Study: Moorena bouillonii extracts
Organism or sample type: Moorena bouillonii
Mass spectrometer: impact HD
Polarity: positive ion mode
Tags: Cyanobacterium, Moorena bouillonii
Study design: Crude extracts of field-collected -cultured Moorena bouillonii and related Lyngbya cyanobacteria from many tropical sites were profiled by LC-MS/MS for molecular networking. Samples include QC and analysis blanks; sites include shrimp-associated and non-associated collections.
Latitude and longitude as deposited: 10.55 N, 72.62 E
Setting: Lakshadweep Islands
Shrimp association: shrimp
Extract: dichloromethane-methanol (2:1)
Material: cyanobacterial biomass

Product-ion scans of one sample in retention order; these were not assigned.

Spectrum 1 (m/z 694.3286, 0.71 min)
248.1135,100%  164.0859,88%  276.1102,88%  389.2003,63%  334.1548,30%  165.0890,27%  335.1583,19%  249.1160,18%  390.2058,13%  277.1140,12%  580.3018,10%  121.0758,8%  306.1573,7%  307.1606,6%  142.0624,5%  115.0483,4%  336.1613,4%  581.3073,4%  391.2037,4%  306.1154,4%  143.0473,4%  194.1320,4%  195.1374,3%  192.0844,3%  121.0378,3%  278.1166,2%  166.0926,2%

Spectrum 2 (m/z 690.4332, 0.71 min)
164.0858,100%  334.1553,59%  248.1144,19%  276.1096,18%  306.1602,15%  121.0748,14%  389.2002,13%  165.0891,12%  335.1585,10%  194.1355,8%  143.0472,3%  163.0901,3%  277.1145,2%  249.1187,2%  115.0485,2%  336.1630,2%  307.1638,2%

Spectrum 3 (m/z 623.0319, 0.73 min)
623.0317,100%  540.0040,82%  477.9854,32%  558.0157,28%  393.9643,19%  475.9908,17%  455.9833,16%  415.9659,12%  413.9716,11%  541.0066,10%  331.9441,9%  351.9517,6%  457.9798,5%  289.9315,4%  353.9476,4%  269.9240,4%

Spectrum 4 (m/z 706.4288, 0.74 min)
164.0857,100%  350.1510,62%  121.0741,20%  304.1456,16%  322.1511,16%  351.1542,14%  165.0904,13%  704.3700,9%  276.1479,8%  571.3362,8%  194.1360,8%  323.1608,8%  644.0116,7%  305.1475,5%  334.1556,5%  374.1501,5%  122.0786,4%  645.0041,3%  292.1068,3%  306.1539,3%  418.2027,3%  572.3372,3%  352.1537,3%  325.2384,2%  622.0202,2%  240.1101,2%  704.4241,2%  135.0931,2%

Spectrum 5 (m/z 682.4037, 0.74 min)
682.4065,100%  344.1377,69%  326.1269,43%  164.0858,42%  290.1277,24%  232.0830,20%  186.0697,20%  345.1417,16%  457.2266,15%  233.0831,14%  153.0290,13%  327.1311,11%  99.0161,9%  304.1431,8%  248.1473,7%  165.0883,6%  403.2155,5%  262.1299,4%  622.0272,4%  226.0906,4%  276.1491,3%  291.1331,3%  680.3919,3%  222.0927,3%  404.2162,3%  154.0318,3%  187.0752,3%  227.0819,2%

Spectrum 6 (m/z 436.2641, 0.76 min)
100.0828,100%  114.1006,85%  436.2645,36%  146.0950,11%  101.0867,9%  115.1035,7%  160.1106,6%  135.0558,5%  85.0571,4%  84.0500,2%

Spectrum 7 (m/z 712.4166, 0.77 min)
712.4158,100%  374.1494,36%  356.1372,17%  164.0847,12%  312.1464,11%  183.0433,9%  292.1045,6%  375.1556,6%  391.2159,6%  264.1082,5%  186.0718,4%  487.2424,4%  278.1255,4%  357.1441,3%  250.1275,3%  334.1535,3%  710.4143,2%  294.1350,2%  582.2815,2%  376.1541,2%  248.1476,2%  165.0875,2%  582.3282,2%  372.1341,2%  313.1510,2%  249.1483,1%  360.6618,1%  354.1238,1%

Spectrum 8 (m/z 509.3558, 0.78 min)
509.3554,100%  382.2514,44%  144.0784,23%  113.0323,17%  100.0826,9%  383.2553,9%  146.0943,9%  477.3285,6%  126.0653,5%  366.2576,3%  459.3187,3%  252.1817,3%  379.2889,3%  478.3288,2%  384.2554,2%  145.0821,2%  397.3005,2%  147.0945,2%  203.1254,1%  491.3455,1%  185.1141,1%  175.1274,1%  380.2922,1%  364.2419,1%  350.2217,1%  221.1368,1%  133.0762,1%  351.2902,1%

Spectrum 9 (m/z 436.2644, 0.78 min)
100.0831,100%  114.1006,67%  436.2635,33%  146.0943,12%  101.0865,6%  160.1111,5%  115.1042,4%  85.0580,3%  105.0424,2%

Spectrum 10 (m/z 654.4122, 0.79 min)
654.4116,100%  121.0387,22%  330.1609,18%  541.3247,18%  163.0910,14%  302.1650,10%  270.1359,8%  523.3142,7%  164.0861,7%  329.1773,6%  542.3291,5%  350.2231,5%  331.1630,5%  491.2858,5%  111.0524,4%  622.3909,3%  244.1172,3%  300.1830,3%  301.1782,3%  285.1845,3%  524.3167,3%  135.0562,2%  463.2867,2%  122.0411,2%  351.2272,2%  271.1376,2%  274.1358,2%  138.0676,2%

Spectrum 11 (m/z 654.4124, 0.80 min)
654.4114,100%  121.0382,28%  330.1612,20%  541.3248,17%  163.0898,14%  302.1638,13%  164.0871,11%  270.1354,11%  329.1750,7%  542.3301,7%  350.2245,6%  523.3151,6%  331.1635,5%  301.1793,4%  491.2857,4%  524.3193,4%  244.1184,3%  303.1697,3%  622.3873,3%  285.1846,3%  111.0546,3%  132.0759,3%  300.1858,2%  121.0747,2%  271.1400,2%  135.0561,2%  122.0414,2%  492.2917,2%

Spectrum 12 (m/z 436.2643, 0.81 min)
100.0830,100%  114.1009,30%  436.2631,26%  146.0946,9%  101.0870,8%  85.0581,4%  105.0409,2%  160.1114,2%  115.1028,2%

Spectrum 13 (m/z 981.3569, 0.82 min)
114.1005,100%  981.3568,43%  945.3795,28%  947.3759,11%  210.0412,10%  946.3829,10%  115.1044,9%  228.0540,7%  530.2530,5%  948.3809,4%  359.2450,4%  718.3226,3%  214.0351,2%  401.2559,2%  754.2926,2%

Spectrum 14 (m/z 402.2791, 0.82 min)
114.1003,100%  402.2786,18%  115.9329,12%  160.1108,10%  133.9463,9%  115.1042,8%  164.0852,5%  72.0466,4%  161.1158,2%

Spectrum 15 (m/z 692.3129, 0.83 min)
232.0813,100%  233.0847,15%  134.0716,10%  461.2180,10%  164.0856,9%  188.0879,6%  334.1562,4%  308.1176,3%  250.0932,3%  222.0963,3%  387.1776,3%  462.2206,3%  226.0846,3%  282.1144,2%

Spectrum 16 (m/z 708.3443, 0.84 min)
276.1105,100%  248.1136,88%  389.2000,72%  164.0856,26%  277.1138,20%  390.2029,19%  249.1172,14%  580.3014,10%  150.0685,6%  320.1327,5%  142.0624,5%  581.3053,5%  121.0383,3%  192.0829,3%  391.2079,3%  220.0800,3%  165.0878,2%  99.0150,2%  374.1494,2%

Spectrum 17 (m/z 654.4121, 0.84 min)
654.4119,100%  330.1603,24%  121.0383,23%  163.0902,20%  541.3261,19%  302.1641,13%  164.0871,10%  542.3282,9%  523.3144,8%  329.1745,8%  270.1353,7%  350.2248,6%  331.1630,6%  491.2874,5%  301.1805,5%  244.1214,4%  524.3167,3%  303.1683,3%  111.0542,3%  622.3906,3%  271.1367,3%  651.4028,3%  285.1848,2%  135.0554,2%  543.3287,2%  122.0422,2%  162.0694,2%  442.2646,2%

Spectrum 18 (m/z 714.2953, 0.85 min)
714.2952,100%  712.4155,12%  374.1499,5%  276.1099,4%  248.1137,3%  312.1468,2%  249.1161,2%  277.1140,2%  389.2012,2%  356.1390,2%  164.0857,2%  278.1157,2%  390.2001,2%  250.1183,1%  183.0433,1%  366.1268,1%  375.1546,1%  392.2123,1%  391.2054,1%  165.0884,1%  248.1457,1%  483.2026,1%  313.1541,1%  487.2360,1%  186.0677,1%  232.0835,1%

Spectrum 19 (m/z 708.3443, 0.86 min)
248.1139,100%  276.1104,95%  389.2003,71%  164.0858,33%  390.2034,17%  277.1139,17%  249.1173,15%  580.2999,10%  142.0627,6%  121.0391,4%  165.0887,4%  320.1331,4%  581.3035,4%  192.0833,3%  220.0799,3%  391.2063,2%

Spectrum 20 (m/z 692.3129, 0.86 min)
232.0814,100%  233.0846,15%  461.2173,11%  134.0718,9%  188.0881,5%  164.0856,3%  308.1172,3%  222.0961,3%  462.2207,3%  387.1794,3%  226.0857,3%  250.0933,3%

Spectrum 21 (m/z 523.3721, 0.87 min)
523.3713,100%  410.2842,40%  144.0784,13%  411.2876,10%  113.0325,8%  491.3445,3%  132.0773,3%  126.0660,2%  473.3344,2%  86.0650,2%  412.2928,2%  280.2148,1%  492.3464,1%  505.3619,1%  145.0813,1%  393.3046,1%  392.2692,1%  380.2722,1%

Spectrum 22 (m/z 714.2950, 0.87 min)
714.2956,100%  248.1149,6%  712.4161,6%  276.1107,5%  277.1148,4%  249.1182,4%  390.2042,3%  164.0857,2%  374.1498,2%  278.1146,2%  389.1985,2%  391.2084,2%  250.1199,2%  392.2044,1%  366.1248,1%  165.0874,1%  356.1391,1%  581.3086,1%  375.1523,1%  312.1472,1%  279.1184,1%  483.2063,1%  186.0691,1%  344.1381,1%  586.2150,1%

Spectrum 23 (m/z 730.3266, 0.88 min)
730.3266,100%  646.3047,18%  647.3094,7%  455.2050,3%  424.1599,2%  648.3098,2%  298.0956,1%  293.1067,1%  525.2309,1%  263.1254,1%  406.1992,1%  425.1643,1%  510.2143,1%  728.4136,1%  292.1106,1%  264.1140,1%  340.1029,1%  304.0974,1%  682.3999,1%  265.1120,1%  282.0822,1%  622.0312,1%

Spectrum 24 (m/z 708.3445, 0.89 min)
248.1136,100%  276.1106,95%  389.2003,68%  164.0856,33%  277.1137,17%  390.2035,16%  249.1173,16%  580.3008,9%  142.0624,5%  165.0893,4%  320.1329,4%  121.0383,4%  581.3050,4%  220.0800,3%  192.0829,3%  391.2068,3%

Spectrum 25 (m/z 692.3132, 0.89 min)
232.0811,100%  233.0847,14%  461.2170,12%  134.0719,11%  188.0878,6%  308.1171,4%  387.1786,3%  222.0963,3%  164.0859,3%  282.1149,3%  462.2193,3%  226.0840,2%  250.0927,2%

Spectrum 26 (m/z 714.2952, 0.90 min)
714.2950,100%  248.1130,12%  712.4141,11%  277.1145,10%  249.1167,9%  276.1090,8%  164.0862,8%  390.2037,8%  389.1971,7%  278.1161,5%  391.2048,4%  165.0886,4%  250.1192,3%  374.1512,3%  581.3042,2%  312.1464,2%  392.2090,2%  356.1373,2%  280.1069,2%  711.4066,1%  142.0612,1%  393.2009,1%  375.1537,1%  192.0798,1%  487.2419,1%  681.1741,1%  166.0907,1%  583.3084,1%

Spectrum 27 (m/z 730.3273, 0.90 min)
730.3267,100%  646.3046,22%  647.3055,6%  455.2032,4%  424.1628,2%  648.3074,2%  525.2377,1%  728.4039,1%  264.1078,1%  526.2279,1%  263.1258,1%  456.2057,1%  524.2230,1%  406.2008,1%  425.1680,1%  292.1076,1%  266.1168,1%  595.3347,1%  510.2038,1%  374.1427,1%  270.0927,1%  311.0762,1%  312.0804,1%  164.0861,1%  316.1031,1%  304.1099,1%  130.9764,1%  293.1106,1%

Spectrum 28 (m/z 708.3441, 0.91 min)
248.1138,100%  276.1106,94%  389.2002,69%  164.0855,34%  390.2031,17%  249.1174,16%  277.1135,16%  580.2991,9%  142.0626,5%  192.0826,4%  165.0888,4%  581.3027,4%  320.1334,3%  121.0388,3%  220.0800,3%  391.2065,2%  305.1753,2%

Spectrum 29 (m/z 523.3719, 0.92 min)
523.3717,100%  410.2840,37%  144.0779,13%  113.0325,9%  411.2875,9%  396.2687,4%  491.3453,4%  132.0772,3%  126.0654,2%  412.2914,2%  473.3338,2%  86.0652,1%  492.3450,1%  505.3629,1%  393.3044,1%  280.2155,1%  397.2700,1%  145.0819,1%  380.2714,1%

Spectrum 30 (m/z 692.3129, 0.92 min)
232.0809,100%  164.0858,90%  334.1556,71%  318.1966,42%  306.1584,16%  233.0855,16%  121.0753,13%  335.1580,12%  640.3984,10%  461.2170,10%  134.0712,9%  165.0900,9%  509.2968,8%  163.0904,8%  319.2006,8%  194.1348,8%  449.2965,7%  612.4014,6%  188.0871,6%  308.1194,5%  641.3937,5%  222.0954,4%  156.0801,4%  132.0771,4%  143.0460,4%  329.1759,4%  121.0373,4%  226.0859,3%

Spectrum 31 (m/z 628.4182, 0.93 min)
342.1815,100%  100.0830,44%  187.0774,42%  156.1161,38%  100.9946,26%  215.0746,25%  343.1848,21%  595.0937,13%  314.1842,13%  188.0811,4%  466.0997,4%  157.1202,4%  101.0857,4%  178.1034,3%  455.2719,3%  344.1883,3%  625.0349,3%  216.0797,3%  169.0658,2%  315.1883,2%  596.0993,2%  101.9980,2%

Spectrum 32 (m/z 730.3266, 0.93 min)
730.3264,100%  646.3041,22%  647.3058,6%  648.3059,3%  728.3908,3%  455.2076,2%  424.1600,2%  264.1115,2%  164.0873,2%  489.2157,2%  263.1239,2%  316.1020,1%  405.1963,1%  525.2294,1%  423.1586,1%  727.4112,1%  398.2447,1%  265.1111,1%  682.4166,1%  293.1052,1%  339.1337,1%  310.0706,1%  622.0347,1%  491.2194,1%

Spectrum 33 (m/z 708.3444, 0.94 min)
248.1136,100%  276.1104,94%  389.1999,65%  164.0856,37%  249.1175,17%  390.2041,16%  277.1141,16%  374.1494,14%  580.3007,8%  356.1374,6%  312.1462,6%  142.0625,5%  165.0886,5%  183.0429,5%  581.3051,4%  121.0390,4%  320.1330,4%  220.0804,4%  192.0827,3%  186.0709,2%

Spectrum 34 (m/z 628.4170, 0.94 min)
342.1820,100%  100.0830,50%  187.0768,38%  156.1159,38%  100.9941,28%  215.0745,23%  343.1848,22%  314.1858,15%  188.0801,5%  157.1209,4%  344.1893,3%  455.2710,3%  101.0868,3%  315.1894,3%  216.0793,2%

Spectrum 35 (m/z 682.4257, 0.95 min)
682.4253,100%  287.0987,28%  414.2044,23%  382.1769,19%  495.2628,14%  224.1484,11%  255.0698,11%  650.3971,9%  527.2920,8%  173.0217,8%  415.2073,4%  651.3989,4%  496.2702,4%  288.1035,3%  383.1797,3%  156.1168,3%  246.1336,3%  140.9908,2%  355.2521,2%  164.0862,2%  528.2952,2%  269.0869,2%  622.0308,1%  377.2355,1%  225.1503,1%  264.1446,1%  344.1371,1%  256.0733,1%

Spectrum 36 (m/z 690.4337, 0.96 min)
164.0857,100%  334.1556,80%  318.1962,48%  121.0747,21%  306.1593,20%  335.1583,16%  640.3952,14%  165.0886,12%  163.0904,10%  509.2973,10%  319.1990,9%  194.1354,9%  132.0766,8%  612.4023,8%  449.2975,7%  156.0803,6%  641.3976,6%  121.0381,5%  232.0811,5%  658.4088,5%  143.0469,5%  481.3040,4%  527.3087,4%  329.1766,4%  307.1629,4%  124.0863,3%  336.2065,3%  613.4014,3%

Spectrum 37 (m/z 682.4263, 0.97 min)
682.4251,100%  287.0987,26%  414.2044,24%  382.1768,15%  495.2646,15%  224.1485,12%  650.4001,10%  255.0707,9%  173.0215,7%  527.2911,7%  415.2057,5%  496.2652,4%  383.1788,3%  651.4011,3%  528.2968,3%  288.1014,3%  246.1328,3%  156.1164,3%  355.2502,2%  225.1500,2%  140.9932,1%  344.1382,1%  622.0272,1%  164.0855,1%  396.1916,1%  256.0733,1%  290.1291,1%  377.2318,1%

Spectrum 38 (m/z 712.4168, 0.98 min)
712.4163,100%  374.1510,36%  356.1387,17%  164.0851,13%  312.1461,12%  276.1107,11%  248.1131,11%  393.1953,9%  280.1054,8%  375.1539,8%  389.2010,7%  183.0431,7%  277.1142,7%  390.2032,7%  249.1169,6%  487.2397,6%  248.1491,5%  186.0697,5%  165.0701,4%  313.1494,3%  357.1396,2%  334.1575,2%  220.0797,2%  252.1095,2%  391.2073,2%  121.0385,2%  710.3978,2%  278.1178,2%

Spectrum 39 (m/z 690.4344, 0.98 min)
164.0857,100%  334.1556,72%  318.1962,51%  306.1590,20%  335.1589,19%  121.0749,18%  640.3947,15%  319.2000,13%  165.0884,12%  163.0908,11%  509.2973,10%  194.1358,8%  612.4002,8%  132.0770,7%  641.3985,7%  449.2948,7%  156.0791,6%  121.0384,5%  527.3079,5%  329.1754,5%  658.4025,4%  481.3020,4%  143.0470,4%  613.4047,4%  307.1621,3%  336.2086,3%  450.2996,3%  320.2012,3%

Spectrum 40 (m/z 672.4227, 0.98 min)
318.1969,100%  640.3978,28%  319.1989,19%  163.0908,17%  509.2954,17%  449.2964,14%  132.0768,14%  164.0855,12%  641.3935,11%  156.0807,10%  121.0739,9%  612.4026,8%  329.1726,8%  613.4017,7%  481.3007,7%  264.1449,5%  121.0396,4%  450.2975,4%  510.2977,4%  336.2095,4%  198.0934,4%  320.2021,4%  124.0854,4%  162.0718,4%  669.4160,3%  330.1821,3%  482.3075,3%  323.1855,3%

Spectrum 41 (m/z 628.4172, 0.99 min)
342.1821,100%  100.0830,58%  187.0775,42%  100.9945,41%  156.1161,41%  215.0745,28%  343.1849,20%  314.1859,14%  157.1191,5%  188.0809,5%  101.0864,4%  315.1884,4%  216.0767,3%  344.1864,3%  101.9984,3%  455.2685,2%  625.0377,2%

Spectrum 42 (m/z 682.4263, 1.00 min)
682.4254,100%  287.0983,27%  414.2046,23%  495.2645,15%  382.1767,14%  224.1487,12%  255.0706,10%  527.2908,9%  650.3997,8%  173.0214,7%  415.2063,6%  496.2681,4%  288.1017,4%  355.2508,3%  383.1791,3%  528.2957,3%  344.1365,3%  651.4026,3%  156.1163,2%  246.1315,2%  225.1526,2%  377.2341,2%  269.0868,2%  140.9918,1%  622.0305,1%  497.2662,1%  326.1258,1%  396.1938,1%

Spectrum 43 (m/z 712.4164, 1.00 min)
712.4162,100%  374.1500,34%  280.1060,23%  164.0858,22%  393.1950,19%  356.1386,17%  312.1464,12%  248.1134,10%  165.0692,9%  183.0431,9%  276.1104,9%  290.1269,8%  375.1548,7%  220.0814,6%  277.1139,6%  252.1087,6%  389.1996,6%  487.2385,5%  390.2018,5%  357.1427,5%  248.1483,4%  186.0692,4%  249.1175,4%  192.0845,4%  165.0876,4%  394.1982,3%  584.2935,3%  281.1098,3%

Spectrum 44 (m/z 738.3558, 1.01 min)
164.0856,100%  290.1270,91%  403.2168,27%  99.0149,18%  291.1298,16%  262.1302,12%  165.0888,12%  404.2203,7%  263.1336,2%

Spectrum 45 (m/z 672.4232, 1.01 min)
318.1964,100%  640.3954,28%  319.2018,17%  164.0855,16%  509.2970,15%  449.2997,13%  163.0901,13%  156.0788,12%  121.0743,12%  612.3950,11%  481.3018,11%  641.3960,10%  669.4171,10%  437.1906,9%  132.0766,9%  121.0378,8%  329.1715,7%  135.0907,7%  210.1006,5%  162.0707,5%  431.2882,5%  482.3066,4%  194.1381,4%  124.0857,4%  613.4034,4%  198.1005,4%  393.2600,4%  262.1661,3%

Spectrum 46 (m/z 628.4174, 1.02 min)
342.1821,100%  100.0831,73%  187.0775,46%  100.9942,42%  156.1160,42%  215.0749,27%  343.1867,18%  314.1867,16%  101.0862,7%  188.0808,5%  157.1197,5%  625.0351,4%  455.2725,4%  315.1915,4%  344.1879,3%  216.0776,3%  101.9974,3%

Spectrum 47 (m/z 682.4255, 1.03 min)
682.4244,100%  287.0984,30%  414.2056,27%  382.1757,17%  224.1491,14%  495.2641,14%  255.0700,12%  650.3994,10%  527.2932,9%  173.0212,9%  415.2069,5%  344.1376,5%  496.2687,5%  246.1333,4%  156.1159,4%  437.1871,4%  651.4017,3%  326.1258,3%  288.1006,3%  383.1806,3%  622.0226,2%  186.0695,2%  225.1511,2%  528.2949,2%  396.1921,2%  377.2356,2%  269.0846,2%  140.9924,2%

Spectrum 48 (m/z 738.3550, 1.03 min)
290.1271,100%  164.0858,96%  403.2166,30%  99.0148,21%  291.1300,19%  262.1312,15%  165.0891,10%  404.2193,5%  437.1870,2%  292.1348,2%

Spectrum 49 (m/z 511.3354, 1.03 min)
252.1819,100%  146.0942,97%  100.0836,75%  366.2193,61%  348.2089,29%  203.1258,28%  234.1703,23%  493.3254,21%  367.2209,19%  338.2243,17%  222.0971,16%  182.0615,15%  224.1833,15%  292.1783,14%  253.1870,13%  175.1272,13%  310.1911,11%  147.0967,11%  311.1930,10%  509.3578,9%  185.1119,9%  349.2129,9%  330.1964,9%  206.1724,9%  282.1950,9%  240.1080,9%  250.1675,8%  320.2135,8%

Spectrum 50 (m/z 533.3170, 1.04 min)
406.2143,100%  533.3182,65%  407.2174,22%  408.2178,5%  292.1750,4%  419.2845,3%

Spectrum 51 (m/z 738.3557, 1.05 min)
164.0857,100%  290.1270,79%  403.2158,23%  99.0150,20%  291.1305,13%  262.1310,13%  165.0891,10%  404.2196,7%  292.1350,2%  437.1888,2%
